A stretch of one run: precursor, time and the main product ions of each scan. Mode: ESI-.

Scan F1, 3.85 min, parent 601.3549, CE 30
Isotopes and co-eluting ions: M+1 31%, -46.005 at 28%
MAIN PEAKS, above 15% of base peak | 557.3307, 601.3582
OTHER PEAKS, below 15% | 187.0807, 513.3051, 557.3799, 583.3343

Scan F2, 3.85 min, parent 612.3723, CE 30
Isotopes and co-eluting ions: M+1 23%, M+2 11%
MAIN PEAKS, above 15% of base peak | 601.3515, 612.3792

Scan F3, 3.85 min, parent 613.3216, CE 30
MAIN PEAKS, above 15% of base peak | 613.3255
OTHER PEAKS, below 15% | 569.2748

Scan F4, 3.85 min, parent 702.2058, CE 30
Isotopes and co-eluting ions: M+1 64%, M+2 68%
MAIN PEAKS, above 15% of base peak | 201.0212, 295.9965, 658.3375, 658.3699

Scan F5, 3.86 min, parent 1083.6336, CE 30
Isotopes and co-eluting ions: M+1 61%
MAIN PEAKS, above 15% of base peak | 1023.6121
OTHER PEAKS, below 15% | 795.3913

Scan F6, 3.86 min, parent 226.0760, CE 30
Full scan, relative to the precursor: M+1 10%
MAIN PEAKS, above 15% of base peak | 59.0149, 79.9581, 152.0401
OTHER PEAKS, below 15% | 106.9806

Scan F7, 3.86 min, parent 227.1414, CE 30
MAIN PEAKS, above 15% of base peak | 59.0139, 60.0184, 79.9570, 80.9583, 152.0379, 153.0416
OTHER PEAKS, below 15% | 70.0659, 87.0085, 106.9852

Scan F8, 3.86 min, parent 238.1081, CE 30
MAIN PEAKS, above 15% of base peak | 159.9633

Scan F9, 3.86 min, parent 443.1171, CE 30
MAIN PEAKS, above 15% of base peak | 256.9841

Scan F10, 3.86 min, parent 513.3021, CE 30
MAIN PEAKS, above 15% of base peak | 513.2942, 513.3181

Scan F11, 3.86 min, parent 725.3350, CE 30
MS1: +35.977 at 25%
MAIN PEAKS, above 15% of base peak | 355.0324, 540.2590, 665.2344, 725.3454

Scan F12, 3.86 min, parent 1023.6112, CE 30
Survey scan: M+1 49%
MAIN PEAKS, above 15% of base peak | 1023.6113
OTHER PEAKS, below 15% | 541.1743, 559.1870, 769.3656, 769.3924, 769.4137, 787.3712, 787.3981, 795.3581, 795.3988, 813.3981, 861.5662, 1020.3490

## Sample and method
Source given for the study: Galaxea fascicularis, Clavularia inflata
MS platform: ABI Sciex 6600 TripleTOF
Sample: method: HILIC, negative mode; treatment: control (27 °C); time: 72 h; material: whole coral holobiont; chromatography: HILIC; ACQUITY UPLC BEH Amide (100 x 2.1mm,1.7um)
Data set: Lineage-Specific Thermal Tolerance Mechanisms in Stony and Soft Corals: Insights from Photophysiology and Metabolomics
